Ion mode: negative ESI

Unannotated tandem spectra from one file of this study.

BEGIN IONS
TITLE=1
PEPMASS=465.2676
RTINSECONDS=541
99.9258 52
115.9208 29
116.9286 73
465.2675 100
END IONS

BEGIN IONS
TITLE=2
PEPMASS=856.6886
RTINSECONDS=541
856.6885 100
END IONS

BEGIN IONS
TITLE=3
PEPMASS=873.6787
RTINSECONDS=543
97.0768 5
202.0788 10
873.6788 100
END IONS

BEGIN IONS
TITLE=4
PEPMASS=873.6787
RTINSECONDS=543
873.6791 100
END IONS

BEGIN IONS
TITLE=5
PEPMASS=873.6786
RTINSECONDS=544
97.0768 5
202.0788 10
873.6791 100
END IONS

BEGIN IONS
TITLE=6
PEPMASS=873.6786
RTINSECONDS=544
873.6805 100
END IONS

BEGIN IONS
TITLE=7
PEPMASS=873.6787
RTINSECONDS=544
97.0768 5
202.0788 6
873.6788 100
END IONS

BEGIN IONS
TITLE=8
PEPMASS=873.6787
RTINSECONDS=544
873.6793 100
END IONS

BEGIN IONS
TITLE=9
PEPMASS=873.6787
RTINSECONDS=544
873.6793 100
END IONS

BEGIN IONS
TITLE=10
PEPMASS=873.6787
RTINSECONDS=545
97.0768 5
202.0788 9
873.6788 100
END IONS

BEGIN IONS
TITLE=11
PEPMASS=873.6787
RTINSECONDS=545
873.6789 100
END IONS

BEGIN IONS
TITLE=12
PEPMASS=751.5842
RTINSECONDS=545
751.5837 100
END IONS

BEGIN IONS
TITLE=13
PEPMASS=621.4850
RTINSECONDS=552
202.0788 100
203.0821 14
END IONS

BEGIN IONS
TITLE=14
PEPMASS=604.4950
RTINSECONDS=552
558.4896 100
END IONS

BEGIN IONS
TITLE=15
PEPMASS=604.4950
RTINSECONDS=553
558.4893 100
604.4950 46
END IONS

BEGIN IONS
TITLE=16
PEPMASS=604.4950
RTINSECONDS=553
558.4896 100
604.4952 41
END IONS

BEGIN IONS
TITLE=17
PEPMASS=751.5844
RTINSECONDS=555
115.9208 15
126.9647 10
144.9235 9
145.9630 37
202.0788 100
203.0821 17
604.4949 15
621.4850 40
622.4883 16
751.5844 17
END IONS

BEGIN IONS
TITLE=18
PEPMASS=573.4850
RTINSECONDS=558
61.9884 100
END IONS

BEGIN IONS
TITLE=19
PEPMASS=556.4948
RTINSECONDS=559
510.4893 100
END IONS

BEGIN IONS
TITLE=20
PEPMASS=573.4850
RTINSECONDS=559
61.9884 100
END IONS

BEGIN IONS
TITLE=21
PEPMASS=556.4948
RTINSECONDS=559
556.4949 100
END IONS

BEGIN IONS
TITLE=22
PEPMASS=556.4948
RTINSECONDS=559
510.4889 100
556.4944 59
END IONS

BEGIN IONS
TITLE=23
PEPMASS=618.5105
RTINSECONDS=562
572.5049 100
618.5110 39
END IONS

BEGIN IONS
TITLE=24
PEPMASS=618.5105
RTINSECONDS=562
572.5047 100
618.5105 48
END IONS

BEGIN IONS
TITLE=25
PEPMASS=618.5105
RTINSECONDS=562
572.5049 100
END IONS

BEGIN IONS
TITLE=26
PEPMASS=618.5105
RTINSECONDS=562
572.5049 100
618.5106 41
END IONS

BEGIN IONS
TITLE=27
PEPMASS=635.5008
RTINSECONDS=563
202.0788 100
635.5007 22
END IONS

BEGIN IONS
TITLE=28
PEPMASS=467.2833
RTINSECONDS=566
465.2889 6
467.2833 100
END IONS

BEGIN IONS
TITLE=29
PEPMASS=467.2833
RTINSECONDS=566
51.9209 5
99.9257 12
115.9207 6
116.9285 17
467.2832 100
END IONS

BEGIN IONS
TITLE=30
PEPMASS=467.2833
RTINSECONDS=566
99.9257 11
116.9285 16
467.2831 100
END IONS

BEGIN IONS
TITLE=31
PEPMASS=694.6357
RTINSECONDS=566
648.6303 100
END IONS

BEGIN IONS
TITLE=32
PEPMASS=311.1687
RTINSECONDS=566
183.0122 46
311.1689 100
END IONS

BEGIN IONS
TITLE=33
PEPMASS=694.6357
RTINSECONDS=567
694.6357 100
END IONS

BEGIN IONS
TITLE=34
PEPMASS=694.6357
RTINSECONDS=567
648.6307 100
694.6371 74
END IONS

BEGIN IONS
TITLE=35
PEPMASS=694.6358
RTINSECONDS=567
648.6309 100
694.6370 73
END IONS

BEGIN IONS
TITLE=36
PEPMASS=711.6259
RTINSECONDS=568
202.0788 100
711.6257 90
END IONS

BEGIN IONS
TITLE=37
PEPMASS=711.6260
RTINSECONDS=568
711.6260 100
END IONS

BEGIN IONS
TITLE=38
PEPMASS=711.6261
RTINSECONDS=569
202.0788 100
711.6265 66
END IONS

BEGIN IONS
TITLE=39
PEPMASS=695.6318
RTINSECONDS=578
695.6312 100
END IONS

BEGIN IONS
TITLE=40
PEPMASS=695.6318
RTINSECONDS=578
649.6343 100
695.6399 78
END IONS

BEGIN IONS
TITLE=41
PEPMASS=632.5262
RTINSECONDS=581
586.5206 100
632.5248 52
END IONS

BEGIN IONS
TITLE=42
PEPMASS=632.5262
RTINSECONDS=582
586.5208 100
END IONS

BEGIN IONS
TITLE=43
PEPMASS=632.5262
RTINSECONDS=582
586.5204 100
632.5243 48
END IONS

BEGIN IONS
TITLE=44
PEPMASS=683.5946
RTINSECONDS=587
202.0788 100
683.5952 61
END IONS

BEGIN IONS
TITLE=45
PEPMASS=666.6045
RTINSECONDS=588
620.5984 100
END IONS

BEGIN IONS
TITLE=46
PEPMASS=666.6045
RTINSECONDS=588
620.5991 100
666.6049 67
END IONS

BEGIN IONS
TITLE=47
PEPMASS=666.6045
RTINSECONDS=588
620.5985 100
666.6047 71
END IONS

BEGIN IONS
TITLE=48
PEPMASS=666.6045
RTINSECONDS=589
620.5991 100
666.6044 70
END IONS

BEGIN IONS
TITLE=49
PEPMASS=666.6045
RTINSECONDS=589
620.5986 100
END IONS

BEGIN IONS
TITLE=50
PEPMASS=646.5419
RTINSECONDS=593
600.5365 100
646.5417 43
END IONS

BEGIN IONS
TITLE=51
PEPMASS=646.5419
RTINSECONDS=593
600.5364 100
646.5380 50
END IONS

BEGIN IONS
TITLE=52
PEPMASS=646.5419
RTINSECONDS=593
600.5361 100
END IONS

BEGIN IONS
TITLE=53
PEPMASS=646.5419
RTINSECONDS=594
646.6141 100
END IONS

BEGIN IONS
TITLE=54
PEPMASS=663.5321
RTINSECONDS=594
663.4792 100
END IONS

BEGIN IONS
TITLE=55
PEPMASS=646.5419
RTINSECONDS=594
600.5362 100
646.5416 47
END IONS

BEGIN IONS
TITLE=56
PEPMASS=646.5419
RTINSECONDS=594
600.5364 100
END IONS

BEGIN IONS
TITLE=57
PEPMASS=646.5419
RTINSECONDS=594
600.5369 100
END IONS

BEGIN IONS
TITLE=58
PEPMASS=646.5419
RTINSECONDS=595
600.5364 100
END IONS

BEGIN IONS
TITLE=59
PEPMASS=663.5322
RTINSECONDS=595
663.4783 100
END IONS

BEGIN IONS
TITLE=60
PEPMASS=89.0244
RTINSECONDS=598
43.0189 19
89.0244 100
END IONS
